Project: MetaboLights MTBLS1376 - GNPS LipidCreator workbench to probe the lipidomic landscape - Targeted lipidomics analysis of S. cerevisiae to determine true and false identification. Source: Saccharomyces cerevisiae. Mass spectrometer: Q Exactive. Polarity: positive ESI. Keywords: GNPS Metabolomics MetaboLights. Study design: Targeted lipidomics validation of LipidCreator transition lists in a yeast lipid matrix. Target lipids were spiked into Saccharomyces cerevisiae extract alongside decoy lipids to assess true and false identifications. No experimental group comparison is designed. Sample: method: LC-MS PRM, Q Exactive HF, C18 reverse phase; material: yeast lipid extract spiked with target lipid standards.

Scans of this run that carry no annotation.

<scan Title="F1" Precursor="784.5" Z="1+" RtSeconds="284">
<Mz>392.8 303.5 712.9 111.3 120.5 151.5 67.8 57.8 529.2 88.6 247.0 80.5 64.9 368.7 65.1 67.8 102.3 73.7 65.1 238.9 285.2 78.7</Mz>
<RelativeIntensity>100 38 26 7 7 7 6 6 6 6 6 6 6 6 6 6 6 6 6 5 5 5</RelativeIntensity>
</scan>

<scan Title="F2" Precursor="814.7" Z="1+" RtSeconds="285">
<Mz>211.7 211.7 303.5 513.9 108.3 337.2 67.5 177.3 368.8 156.1 157.7 721.5 78.7 108.2 187.3 335.8 78.4</Mz>
<RelativeIntensity>100 64 13 6 6 6 6 6 6 6 6 5 5 5 5 5 5</RelativeIntensity>
</scan>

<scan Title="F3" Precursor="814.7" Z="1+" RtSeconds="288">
<Mz>211.7 211.7 303.5 698.3 488.6 770.3 258.9 254.2 120.7 65.3 165.0 96.5 102.3 197.4 62.6 62.7 58.3 65.0 111.0 67.4 65.3</Mz>
<RelativeIntensity>100 60 17 6 6 6 5 5 5 5 5 5 5 5 5 5 5 5 5 4 4</RelativeIntensity>
</scan>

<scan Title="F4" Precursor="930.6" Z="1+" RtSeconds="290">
<Mz>212.0 212.0 303.5 65.7 85.2 532.4 89.7 192.7 672.5 368.9 251.6 65.7 121.2 181.4 65.7 648.0 109.6 120.8 114.0 96.4</Mz>
<RelativeIntensity>100 25 20 6 5 5 5 5 5 5 5 5 5 5 5 4 4 4 4 4</RelativeIntensity>
</scan>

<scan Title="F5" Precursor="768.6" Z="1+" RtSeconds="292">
<Mz>376.8 474.8 394.9 713.0 65.1 184.1 108.2 70.8 100.0 64.7 122.3 256.7 125.7 291.1 73.8 55.1 80.3</Mz>
<RelativeIntensity>100 53 24 21 7 6 6 6 6 6 6 6 5 5 5 5 5</RelativeIntensity>
</scan>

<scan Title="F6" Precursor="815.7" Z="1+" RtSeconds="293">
<Mz>212.0 212.0 303.5 187.8 670.4 185.1 63.3 641.0 626.9 760.3 65.8 167.4 486.3 495.4 60.5 807.8 132.4 349.8 132.2 195.7 628.1 257.8 68.5 178.4 125.8 58.3 95.7 104.8</Mz>
<RelativeIntensity>100 59 21 6 6 6 6 6 6 6 6 6 6 6 6 6 6 6 6 5 5 5 5 5 5 5 5 5</RelativeIntensity>
</scan>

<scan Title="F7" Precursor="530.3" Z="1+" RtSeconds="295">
<Mz>212.0 359.2 530.4 485.3 291.2 106.0 63.1 65.7 68.5 89.1 382.9 58.4 63.0 56.7 265.8 225.8 272.5 78.0 58.3 75.9 72.8 241.5 70.7 52.7 174.1 127.6 191.4 97.5</Mz>
<RelativeIntensity>100 26 19 15 5 5 5 5 4 4 4 4 4 4 4 4 4 4 3 3 3 3 3 3 3 3 3 3</RelativeIntensity>
</scan>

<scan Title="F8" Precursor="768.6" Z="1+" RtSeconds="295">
<Mz>376.8 474.8 712.9 394.9 65.1 491.4 220.7 63.8 251.6 62.6 492.1 61.4 228.0 91.7 178.4 115.0 88.8 133.6 125.8 299.9 55.3 79.7 62.6</Mz>
<RelativeIntensity>100 60 30 24 8 7 7 7 7 7 6 6 6 6 6 6 6 6 6 6 6 5 5</RelativeIntensity>
</scan>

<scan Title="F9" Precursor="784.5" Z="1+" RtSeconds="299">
<Mz>212.0 392.8 212.0 303.5 490.8 382.0 640.8 516.1 778.8 219.8 196.9 60.7 65.7 190.6 144.7 352.2 289.9 68.5 348.8 435.0 211.6</Mz>
<RelativeIntensity>100 60 44 14 7 6 6 6 6 6 6 5 5 5 5 5 5 5 5 5 5</RelativeIntensity>
</scan>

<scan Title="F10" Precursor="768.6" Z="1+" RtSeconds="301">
<Mz>376.8 474.8 713.0 394.9 199.3 62.6 518.6 158.6 387.5 65.0 99.6 141.7 305.7 65.1 343.1 251.3 240.3 65.1 119.7 67.1</Mz>
<RelativeIntensity>100 68 16 9 9 8 8 8 8 7 7 7 6 6 6 6 6 6 6 5</RelativeIntensity>
</scan>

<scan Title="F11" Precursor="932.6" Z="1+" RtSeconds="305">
<Mz>212.0 212.0 540.8 638.7 184.1 272.1 322.2 65.7 527.5 600.9 324.4 213.2 513.3 101.7 72.8 77.9 122.1 375.0 68.3 185.4 85.2 186.1 75.4 125.2 235.1 68.7 443.1 265.7</Mz>
<RelativeIntensity>100 37 20 19 8 6 6 6 5 5 5 5 5 5 5 5 5 5 5 5 5 5 5 5 5 5 5 5</RelativeIntensity>
</scan>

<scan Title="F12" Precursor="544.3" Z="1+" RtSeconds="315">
<Mz>211.8 211.8 446.3 303.5 62.4 122.7 63.0 65.1 63.8 441.0 207.3 380.8 403.9 490.8 74.7 88.2 73.9 90.3 97.1 79.7 53.6 80.3 51.7</Mz>
<RelativeIntensity>100 58 24 14 6 6 6 6 6 6 6 6 6 6 5 5 5 5 5 5 5 5 5</RelativeIntensity>
</scan>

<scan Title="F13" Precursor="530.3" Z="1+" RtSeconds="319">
<Mz>212.0 359.2 212.0 530.4 485.3 303.5 133.1 291.2 73.0 65.7 89.1 77.9 88.7 94.4 78.6 65.5 63.1 314.5 60.8 198.7 491.4 60.5 68.9 102.3 83.3 68.9 53.5 116.5</Mz>
<RelativeIntensity>100 44 39 36 23 20 11 9 6 6 6 6 5 5 5 5 5 5 5 5 5 5 5 5 5 5 4 4</RelativeIntensity>
</scan>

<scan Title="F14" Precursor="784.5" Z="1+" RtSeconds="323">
<Mz>212.0 212.0 392.8 184.1 63.0 146.2 85.5 58.3 444.6 168.6 419.1 109.4 353.2 431.1 172.2 62.9 623.9 65.8 63.0 94.6 446.6 58.3 97.0 519.2 66.3 208.9 88.9 65.8</Mz>
<RelativeIntensity>100 84 68 9 8 8 8 7 7 7 7 7 7 7 7 7 6 6 6 6 6 6 6 6 6 6 6 6</RelativeIntensity>
</scan>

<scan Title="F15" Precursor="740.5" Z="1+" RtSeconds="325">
<Mz>212.0 303.5 184.1 109.3 505.2 54.3 263.8 163.6 523.5 646.4 83.0 509.1 71.3 81.3 615.1 65.8 93.4 193.6 67.1</Mz>
<RelativeIntensity>100 15 6 4 4 4 4 4 4 4 4 4 3 3 3 3 3 3 3</RelativeIntensity>
</scan>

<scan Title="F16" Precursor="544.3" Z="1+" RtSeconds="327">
<Mz>211.8 211.8 303.5 397.9 65.2 180.9 71.4 131.9 188.1 441.0 456.1 344.8 99.8 80.2 134.1 74.5 67.9 58.6 355.7 104.0 50.1 54.4</Mz>
<RelativeIntensity>100 30 16 6 5 5 4 4 4 4 4 4 4 4 4 4 4 4 4 4 4 4</RelativeIntensity>
</scan>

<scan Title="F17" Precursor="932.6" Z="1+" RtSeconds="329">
<Mz>212.0 212.0 638.7 184.1 540.8 65.8 230.9 831.8 789.2 874.2 125.8 90.3 453.2 137.9 376.0 458.8 300.6 455.7 225.8 663.1 79.7 94.7 91.1 74.9 65.3 118.6 262.7 254.0</Mz>
<RelativeIntensity>100 83 26 14 14 9 8 8 7 7 7 7 7 7 7 7 7 6 6 6 6 6 6 6 6 6 6 6</RelativeIntensity>
</scan>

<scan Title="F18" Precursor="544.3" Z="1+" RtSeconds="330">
<Mz>211.8 211.8 303.5 70.8 376.0 332.8 52.9 137.5 259.4 101.4 96.8 82.9 67.7 375.2 418.0 93.3 399.4 119.0 56.6 108.1 112.1 88.6 73.6 94.4 102.0</Mz>
<RelativeIntensity>100 20 10 5 4 4 4 4 4 4 4 4 4 4 4 4 4 4 4 4 4 3 3 3 3</RelativeIntensity>
</scan>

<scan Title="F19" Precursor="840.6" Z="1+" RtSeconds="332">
<Mz>212.0 546.8 303.5 528.8 115.9 81.3 129.7 143.1 72.3 176.5 217.5 151.8 63.1 127.7 184.1</Mz>
<RelativeIntensity>100 19 9 5 4 4 4 4 4 4 4 4 3 3 3</RelativeIntensity>
</scan>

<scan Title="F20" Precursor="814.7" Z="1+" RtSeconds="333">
<Mz>211.7 211.7 303.5 70.7 350.8 794.6 118.7 525.7 788.6 99.2 123.2 91.0 93.7</Mz>
<RelativeIntensity>100 14 10 4 4 4 4 4 4 4 3 3 3</RelativeIntensity>
</scan>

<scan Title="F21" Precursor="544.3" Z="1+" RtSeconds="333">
<Mz>212.0 303.5 68.2 298.6 231.9 130.4 60.6 62.0 82.5 60.5 140.3 104.1 338.1 58.2 64.3 77.7 147.8 52.4 174.6 69.8 129.5 94.9 88.1 56.7 63.0</Mz>
<RelativeIntensity>100 10 5 5 5 5 4 4 4 4 4 4 4 4 4 4 4 4 4 4 4 4 4 4 4</RelativeIntensity>
</scan>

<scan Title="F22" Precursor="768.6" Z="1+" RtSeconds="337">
<Mz>212.0 376.8 474.8 212.0 394.9 303.5 65.8 60.7 412.2 348.8 237.6 109.3 148.3 74.3 71.4 292.8 411.6 545.1 120.2 622.2 215.3 728.4 199.5 92.8 376.6 256.2 347.1 60.7</Mz>
<RelativeIntensity>100 59 45 23 18 14 6 5 5 5 5 5 5 5 5 5 5 5 4 4 4 4 4 4 4 4 4 4</RelativeIntensity>
</scan>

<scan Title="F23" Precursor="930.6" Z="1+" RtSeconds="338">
<Mz>212.0 212.0 184.1 71.3 71.4 74.1 114.5 330.5 68.3 65.8 403.3 107.5 65.5 113.3 85.2 279.8 125.7 206.8 136.5 64.4 65.7 74.4 140.4</Mz>
<RelativeIntensity>100 29 19 5 5 5 5 5 5 5 5 5 5 5 5 4 4 4 4 4 4 4 4</RelativeIntensity>
</scan>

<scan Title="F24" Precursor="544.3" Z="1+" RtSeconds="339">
<Mz>211.8 211.8 303.5 544.4 314.3 299.4 73.9 310.7 235.5 526.4 72.6 298.9 59.6 201.8 191.4 101.8 59.3 55.8</Mz>
<RelativeIntensity>100 23 17 7 5 4 4 4 4 4 4 4 4 4 3 3 3 3</RelativeIntensity>
</scan>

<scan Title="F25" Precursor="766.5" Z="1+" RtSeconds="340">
<Mz>212.0 212.0 303.5 184.1 63.3 65.7 65.6 624.4 65.6 412.9 488.5 345.9 65.7 414.0 181.0 71.3 675.4 749.5 422.0 348.9 601.5 65.7 63.1 555.3 682.9 132.6 107.2 490.9</Mz>
<RelativeIntensity>100 37 10 7 7 6 6 6 5 5 5 5 5 5 5 5 5 5 5 4 4 4 4 4 4 4 4 4</RelativeIntensity>
</scan>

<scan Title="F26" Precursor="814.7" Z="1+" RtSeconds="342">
<Mz>211.7 211.7 303.5 62.4 73.9 648.8 126.8 73.2 77.1 237.8 71.7 517.7 532.1 114.7 70.0 162.0 117.6 151.3 63.6 143.8 56.7</Mz>
<RelativeIntensity>100 18 11 5 4 4 4 4 4 4 4 4 4 4 4 4 3 3 3 3 3</RelativeIntensity>
</scan>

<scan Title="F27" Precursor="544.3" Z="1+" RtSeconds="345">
<Mz>211.8 211.8 303.5 70.8 162.3 152.3 64.9 432.2 162.3 88.7 70.8 77.0 480.3 202.0 332.0 108.4 415.5 66.6 239.2 65.4</Mz>
<RelativeIntensity>100 17 16 4 4 4 4 4 4 4 4 4 3 3 3 3 3 3 3 3</RelativeIntensity>
</scan>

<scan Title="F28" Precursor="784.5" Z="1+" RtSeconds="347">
<Mz>212.0 392.8 303.5 91.5 389.4 201.3 133.5 371.6 243.3 575.3 413.0 491.7 243.8 212.1 55.1 74.5 102.3 59.0 70.1 108.7 65.2 214.9 74.6 150.2 212.0 60.5</Mz>
<RelativeIntensity>100 38 11 4 4 4 4 4 4 4 4 4 4 4 4 4 3 3 3 3 3 3 3 3 3 3</RelativeIntensity>
</scan>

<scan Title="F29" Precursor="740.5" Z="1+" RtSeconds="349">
<Mz>212.0 212.0 303.5 63.1 58.3 312.6 250.2 74.7 81.2 120.1 255.1 186.8 246.9 332.2 578.0 63.0 55.3 333.9 398.4 76.2 60.7 92.9 82.3 89.6 74.2 354.7 349.5 68.4</Mz>
<RelativeIntensity>100 92 23 9 9 8 8 8 7 7 7 7 7 7 7 7 7 7 7 7 7 6 6 6 6 6 6 6</RelativeIntensity>
</scan>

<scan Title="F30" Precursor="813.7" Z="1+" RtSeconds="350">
<Mz>212.0 212.0 303.5 184.8 84.9 65.6 361.5 440.0 74.5 131.8 326.0 265.8 144.7 118.5 244.9 191.2 299.0 66.5 357.6 227.3 158.9</Mz>
<RelativeIntensity>100 31 19 5 5 5 5 5 5 5 5 5 5 5 5 4 4 4 4 4 4</RelativeIntensity>
</scan>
